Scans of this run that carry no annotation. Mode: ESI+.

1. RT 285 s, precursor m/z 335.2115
very strong, over 60%: 115.055	190.111	317.205	319.184	333.203 | strong, 25 to 60%: 119.083	133.104	153.057	193.126	201.157	203.107	230.121	237.036	240.241	271.172	279.232	288.199	291.191	292.195	293.104	318.245	333.167

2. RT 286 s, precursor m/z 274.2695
very strong, over 60%: 106.052	113.057	155.108	238.198 | strong, 25 to 60%: 163.114	169.088	211.134	245.204	255.042	256.267	257.161	257.247

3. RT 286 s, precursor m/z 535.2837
very strong, over 60%: 533.297 | strong, 25 to 60%: 164.121	184.068	193.097	291.155	309.187	393.254	419.199	419.232 | medium, 5 to 25%: 137.107	197.108	233.122	243.129	245.143	249.107	271.201	278.097	335.193	346.200	427.352	501.276	518.282

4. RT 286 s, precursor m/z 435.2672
very strong, over 60%: 433.263 | strong, 25 to 60%: 217.071	416.244	433.234	433.317 | medium, 5 to 25%: 107.089	139.078	155.111	173.068	176.061	190.993	191.131	193.072	193.105	195.099	217.101	241.177	293.191	391.330	415.296	416.136	416.219

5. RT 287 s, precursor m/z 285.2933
very strong, over 60%: 240.237	285.296 | medium, 5 to 25%: 241.242

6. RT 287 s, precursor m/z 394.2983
very strong, over 60%: 394.302 | strong, 25 to 60%: 104.077	117.065	153.079	174.137	223.165	229.163	375.239	377.254	392.278 | medium, 5 to 25%: 109.070	125.096	151.134	166.124	169.087	188.175	233.170	250.178	277.196	317.172	333.226	392.219

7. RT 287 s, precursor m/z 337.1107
very strong, over 60%: 335.231 | strong, 25 to 60%: 95.081	247.089	295.133	335.203 | medium, 5 to 25%: 95.042	99.111	107.082	125.098	143.104	167.111	185.130	192.144	197.135	207.112	257.156	265.084	280.128	296.129	297.165	319.176	320.257

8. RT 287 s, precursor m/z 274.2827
very strong, over 60%: 135.088	162.058	163.152	169.079	187.147	190.131	211.077	211.121	213.136 | strong, 25 to 60%: 147.091	158.111	161.090	217.150	255.215	257.154 | medium, 5 to 25%: 197.129	256.269

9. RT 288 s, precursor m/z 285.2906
very strong, over 60%: 240.235	285.294 | medium, 5 to 25%: 241.237 | weak, up to 5%: 86.111	117.044	123.116	147.080	183.173	240.179	243.231	249.188

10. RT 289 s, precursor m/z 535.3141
very strong, over 60%: 93.073	184.079	203.098	227.179	251.151	361.191	433.978	517.212	517.325	519.260	533.303	533.385 | strong, 25 to 60%: 91.058	127.117	159.081	183.086	184.132	194.079	261.145	277.205	441.339	475.191

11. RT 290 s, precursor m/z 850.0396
very strong, over 60%: 808.001 | strong, 25 to 60%: 850.046 | medium, 5 to 25%: 245.938	451.956	543.963	675.967	809.004	809.067 | weak, up to 5%: 228.909	236.965	299.939	319.936	471.969	563.970	583.982	635.965	656.012	676.052	676.980	677.018	695.983	810.006

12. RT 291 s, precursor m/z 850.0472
very strong, over 60%: 808.000 | strong, 25 to 60%: 850.055 | medium, 5 to 25%: 169.097	175.983	227.927	245.939	272.254	299.927	319.937	320.914	339.938	431.945	543.964	675.973	808.996 | weak, up to 5%: 155.109	359.940	505.304	544.967	676.983	696.052	809.995

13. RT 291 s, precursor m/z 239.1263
very strong, over 60%: 105.036	109.095	153.097	159.115	163.080	165.085	192.151	213.125 | strong, 25 to 60%: 117.085	193.153	221.152	223.137	237.102

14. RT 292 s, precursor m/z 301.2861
very strong, over 60%: 240.237 | medium, 5 to 25%: 99.035	110.116	111.125	115.083	143.070	161.136	169.117	173.128	179.101	185.119	199.062	237.178	241.232	246.068	254.181	263.199	267.194	269.201	283.174	283.218	283.252

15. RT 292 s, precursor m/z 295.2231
very strong, over 60%: 177.166 | strong, 25 to 60%: 279.211 | medium, 5 to 25%: 85.108	95.076	108.084	111.114	113.086	123.071	125.050	125.090	135.131	137.124	147.122	164.121	165.123	165.151	177.144	183.127	208.134	221.111	277.194	277.217

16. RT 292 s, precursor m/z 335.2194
very strong, over 60%: 179.082	207.099	333.177	333.227 | strong, 25 to 60%: 109.099	111.109	114.131	134.103	139.145	167.080	183.154	189.106	197.072	225.117	241.147	253.177	255.140	255.197	257.170	259.174	260.165	269.131

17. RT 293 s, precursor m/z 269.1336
very strong, over 60%: 85.069	110.066	251.207	267.152 | strong, 25 to 60%: 102.070	111.082	121.109	139.111	161.097	184.079	191.139	191.178	199.161	223.134	227.050	229.218	233.183	241.162	241.211	250.153	251.235	253.077

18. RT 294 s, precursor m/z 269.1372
very strong, over 60%: 269.134 | medium, 5 to 25%: 97.061	99.082	121.098	157.131	171.109	182.108	187.143	192.112	223.063	229.216	231.086	233.184	234.146	251.210	252.198

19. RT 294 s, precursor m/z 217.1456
very strong, over 60%: 203.132	217.145 | strong, 25 to 60%: 107.092	125.062	125.090	133.094	189.108	204.137 | medium, 5 to 25%: 95.081	127.063	172.087	175.074	185.116	186.115	191.953

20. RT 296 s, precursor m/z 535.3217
very strong, over 60%: 533.304 | strong, 25 to 60%: 155.114	207.141	351.226	360.064	393.235	421.116	435.279	532.318	533.371 | medium, 5 to 25%: 171.085	177.058	191.094	206.095	211.152	223.130	249.144	325.150	359.186	449.268	498.304	521.344

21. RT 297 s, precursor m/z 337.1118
very strong, over 60%: 171.140	319.216	335.209 | strong, 25 to 60%: 82.997	97.063	107.055	109.071	111.115	113.067	123.079	163.064	177.120	189.122	200.107	257.182	292.144	297.113	311.138	317.199	335.145 | medium, 5 to 25%: 139.123	229.134

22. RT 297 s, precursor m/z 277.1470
very strong, over 60%: 123.112	133.098	149.124	152.107	181.145	215.046	233.151	239.140	261.166 | strong, 25 to 60%: 137.101	145.097	151.066	167.007	193.122	195.215	241.165	260.214	275.204	275.227	275.259

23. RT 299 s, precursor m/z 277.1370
very strong, over 60%: 159.112	183.159 | strong, 25 to 60%: 83.090	107.092	109.104	123.114	125.054	125.145	135.126	149.132	155.107	162.098	173.095	175.172	203.142	227.077	233.189	241.197	242.187	248.093	259.153	260.169

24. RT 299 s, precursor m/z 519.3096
very strong, over 60%: 519.311 | medium, 5 to 25%: 179.070	220.143	375.216	503.296	517.313 | weak, up to 5%: 91.055	99.080	172.084	177.092	193.154	203.144	228.145	233.173	240.113	277.191	287.166	329.282	363.214	377.182	481.281	483.303

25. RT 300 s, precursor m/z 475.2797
very strong, over 60%: 475.274 | medium, 5 to 25%: 97.069	99.081	100.079	105.074	121.102	123.077	133.045	151.106	173.129	201.071	209.144	211.096	218.084	275.195	279.216	379.222	391.238	411.272	434.305	473.152	473.281

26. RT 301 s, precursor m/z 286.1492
very strong, over 60%: 201.051 | strong, 25 to 60%: 201.090	240.230 | medium, 5 to 25%: 103.043	127.110	135.041	144.143	171.031	201.006	202.052	223.236	225.158	225.210	233.200	239.211	240.270	249.185	249.923	251.203	253.093	254.185	269.121

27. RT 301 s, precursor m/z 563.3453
very strong, over 60%: 563.346 | medium, 5 to 25%: 171.150	255.214	335.224	454.370	543.293	561.264	561.361 | weak, up to 5%: 97.103	159.128	193.126	195.146	219.117	223.091	227.126	229.152	252.175	278.123	419.261	445.276	474.255	506.322

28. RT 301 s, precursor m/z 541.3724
very strong, over 60%: 171.129 | strong, 25 to 60%: 172.146 | medium, 5 to 25%: 91.052	129.101	195.126	202.121	221.143	223.161	235.104	239.160	259.169	267.093	269.120	291.181	339.973	449.231	505.327	507.411	523.397	524.384	539.278	539.319

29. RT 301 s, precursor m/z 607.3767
very strong, over 60%: 607.380 | medium, 5 to 25%: 97.059	151.109	154.064	163.079	168.138	173.145	184.083	188.154	223.136	225.071	247.172	305.193	347.145	363.020	417.302	453.210	469.010	604.408	605.355	605.396	605.492

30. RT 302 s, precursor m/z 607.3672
very strong, over 60%: 607.359 | medium, 5 to 25%: 95.082	123.086	191.150	217.188	228.936	245.128	303.206	337.084	343.146	348.247	463.264	463.343	489.302	552.326	604.377	605.208	605.301	605.338	605.384	605.412	605.490

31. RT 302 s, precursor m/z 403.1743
very strong, over 60%: 101.076	127.093	190.090	247.189	261.195	267.199	291.167	361.235	401.267 | strong, 25 to 60%: 95.089	166.085	181.982	223.122	226.186	235.123	239.188	276.239	285.191	306.151	317.184	323.181	387.255

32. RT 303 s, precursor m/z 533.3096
very strong, over 60%: 533.306 | strong, 25 to 60%: 531.315	531.344 | medium, 5 to 25%: 191.055	207.185	227.160	235.087	245.149	275.179	293.132	297.216	317.660	319.163	320.230	323.194	360.216	393.215	475.292	475.335	495.296	495.325	515.320

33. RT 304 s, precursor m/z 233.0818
very strong, over 60%: 96.984	181.128 | strong, 25 to 60%: 157.110	165.097

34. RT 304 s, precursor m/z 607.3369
very strong, over 60%: 605.326	605.363	605.422 | strong, 25 to 60%: 109.024	109.101	135.059	171.133	213.089	227.160	228.169	240.176	245.133	251.203	256.193	259.164	288.221	289.127	328.168	337.106	349.215	415.246	451.313

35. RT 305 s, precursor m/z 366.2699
very strong, over 60%: 366.267 | medium, 5 to 25%: 95.049	95.089	98.066	110.071	119.090	137.056	137.089	144.113	156.091	163.105	165.136	183.122	191.112	197.028	223.108	230.137	245.079	302.735	320.210	347.201	347.258

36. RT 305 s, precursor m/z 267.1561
very strong, over 60%: 83.040	137.138	155.111	161.092	175.113	181.026	181.058	235.164	249.147	251.192	258.130 | strong, 25 to 60%: 184.985	249.198	251.835

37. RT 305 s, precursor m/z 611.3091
very strong, over 60%: 611.309 | strong, 25 to 60%: 95.058 | medium, 5 to 25%: 81.066	181.082	189.116	190.130	241.128	293.208	303.216	311.144	343.212	373.179	381.280	423.211	438.252	444.187	465.260	487.313	492.244	559.336	608.360	609.312

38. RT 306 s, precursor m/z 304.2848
very strong, over 60%: 89.059	135.130	137.065	161.117	171.151	195.117	217.144	268.222 | strong, 25 to 60%: 96.087	187.143	193.095	238.255	250.250	268.249	268.271	269.229	269.298	285.140	285.279	286.230	286.262	293.195

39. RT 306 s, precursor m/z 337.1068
very strong, over 60%: 337.108 | strong, 25 to 60%: 335.256 | medium, 5 to 25%: 107.082	163.048	180.112	189.129	203.068	223.150	230.082	237.154	257.244	263.104	263.174	275.067	277.145	278.258	317.177	317.222	318.207	335.124	335.178	335.215

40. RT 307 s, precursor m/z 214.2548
very strong, over 60%: 115.069	149.126	195.185 | strong, 25 to 60%: 155.155

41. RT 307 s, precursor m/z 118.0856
very strong, over 60%: 118.085 | strong, 25 to 60%: 118.103

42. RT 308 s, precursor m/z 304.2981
very strong, over 60%: 304.302 | medium, 5 to 25%: 115.074	151.067	151.102	203.154	207.101	221.125	233.080	234.140	240.254	241.296	256.279	257.152	258.078	268.284	287.268	302.189	302.230 | weak, up to 5%: 113.100	155.134	214.177	242.223

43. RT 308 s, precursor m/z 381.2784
very strong, over 60%: 381.275 | medium, 5 to 25%: 119.092	149.123	163.152	177.139	208.084	211.130	211.176	233.094	261.199	271.197	307.062	309.190	327.230	340.079	345.230	347.284	362.238	363.297	363.336	379.218	379.242

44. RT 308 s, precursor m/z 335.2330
very strong, over 60%: 252.120	319.242	333.230 | strong, 25 to 60%: 85.058	145.113	153.103	161.112	173.108	187.149	209.104	217.213	227.169	233.167	247.194	273.112	273.177	290.249	295.169	296.872	299.147	299.221	333.197

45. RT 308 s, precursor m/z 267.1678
very strong, over 60%: 267.168 | strong, 25 to 60%: 139.117 | medium, 5 to 25%: 167.111	169.090	177.112	185.121	193.156	224.144	246.018	249.129	250.171 | weak, up to 5%: 231.153

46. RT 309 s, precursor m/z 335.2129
very strong, over 60%: 150.084	152.071	206.105	209.253	215.190	250.167	308.248	333.195	333.277 | strong, 25 to 60%: 140.982	149.059	167.110	181.003	181.191	195.095	195.142	204.165	221.134	273.212	279.238	298.142	319.086

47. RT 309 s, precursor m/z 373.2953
very strong, over 60%: 254.248	254.278 | strong, 25 to 60%: 373.292 | medium, 5 to 25%: 85.042	121.057	126.125	133.124	151.129	153.095	155.112	173.113	185.130	191.106	207.066	227.170	240.273	255.227	255.287	256.242	256.290	357.238	371.212

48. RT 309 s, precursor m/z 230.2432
very strong, over 60%: 230.247 | medium, 5 to 25%: 163.114	165.136	202.205

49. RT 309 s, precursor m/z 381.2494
very strong, over 60%: 217.171	379.240 | strong, 25 to 60%: 80.028	86.056	95.045	95.066	124.080	127.065	143.084	183.155	190.163	195.141	207.135	214.140	251.126	258.144	301.223	320.196	341.141	343.236	345.209	364.273

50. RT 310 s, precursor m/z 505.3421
very strong, over 60%: 503.347	505.338 | strong, 25 to 60%: 99.050	317.180	503.312 | medium, 5 to 25%: 119.088	123.048	143.123	171.107	201.101	217.186	223.119	229.131	246.163	268.162	287.198	295.226	298.146	441.318	449.276	471.341	502.296

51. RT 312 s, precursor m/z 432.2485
very strong, over 60%: 119.084	415.212 | strong, 25 to 60%: 135.081	281.127	415.262	415.296	416.182	417.271 | medium, 5 to 25%: 129.059	181.100	188.097	189.100	205.152	211.103	225.076	271.129	281.175	282.141	290.235	331.234	397.192	416.310

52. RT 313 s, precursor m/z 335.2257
very strong, over 60%: 151.047	333.201 | strong, 25 to 60%: 139.070	149.076	149.122	151.120	169.086	181.128	214.166	238.144	245.175	249.155	253.159	255.067	274.279	313.192	316.119	317.225	317.246	325.239	333.160	333.300

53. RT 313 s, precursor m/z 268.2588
very strong, over 60%: 211.193	211.227 | strong, 25 to 60%: 111.111	125.088	154.047	245.111

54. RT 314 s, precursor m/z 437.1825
very strong, over 60%: 121.111	127.075	177.165	260.089	263.201	277.131	334.153	435.284 | strong, 25 to 60%: 143.119	205.165	211.103	239.134	285.254	289.164	305.159	308.200	376.223	403.296	417.257	419.252	434.259	435.334

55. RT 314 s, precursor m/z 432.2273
very strong, over 60%: 119.089	415.224 | strong, 25 to 60%: 135.088	416.242 | medium, 5 to 25%: 107.091	117.056	121.092	160.133	171.150	172.113	217.120	249.107	250.155	281.139	281.166	289.165	298.220	388.126	416.167	416.199	417.245	423.138

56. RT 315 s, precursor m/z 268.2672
very strong, over 60%: 211.236 | strong, 25 to 60%: 211.176

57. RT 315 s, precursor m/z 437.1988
very strong, over 60%: 95.095	124.045	164.150	172.134	173.091	173.122	325.162	375.289	383.278	417.313	435.261	435.300	435.329 | strong, 25 to 60%: 127.073	156.093	261.209	291.175	297.255	317.079	341.283	361.200	403.315

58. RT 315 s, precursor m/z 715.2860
very strong, over 60%: 177.062 | medium, 5 to 25%: 137.057	163.062	173.071	178.048	178.065	247.024	247.066	327.184 | weak, up to 5%: 105.079	119.083	125.092	203.084	219.130	267.181	268.273	295.158	311.121	327.118	328.171	371.328	521.254

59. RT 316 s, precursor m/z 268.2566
very strong, over 60%: 268.254 | weak, up to 5%: 81.082	95.089	98.979	101.053	123.065	145.095	173.113	191.143	207.069	207.122	209.115	211.223	212.235	228.265	229.208	235.163	247.215	249.178	251.176	253.086	266.702

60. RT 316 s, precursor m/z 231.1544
very strong, over 60%: 203.119	203.151	217.144 | strong, 25 to 60%: 97.092	125.089	204.131	217.181 | medium, 5 to 25%: 91.043	97.122	98.123	107.075	107.099	126.096	135.093	153.082	153.120	157.121	171.136	171.157	199.119	199.147	204.166

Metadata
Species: Homo sapiens
Mass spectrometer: maXis
Preparation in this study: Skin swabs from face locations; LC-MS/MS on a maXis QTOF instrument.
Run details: time: day 1, 4 hours after first use; material: facial skin swab; treatment: Colgate facial cleanser
Project: Colgate facial cleanser longitudinal study Skin samples
Keywords: Facial cleanser, skin, temporal
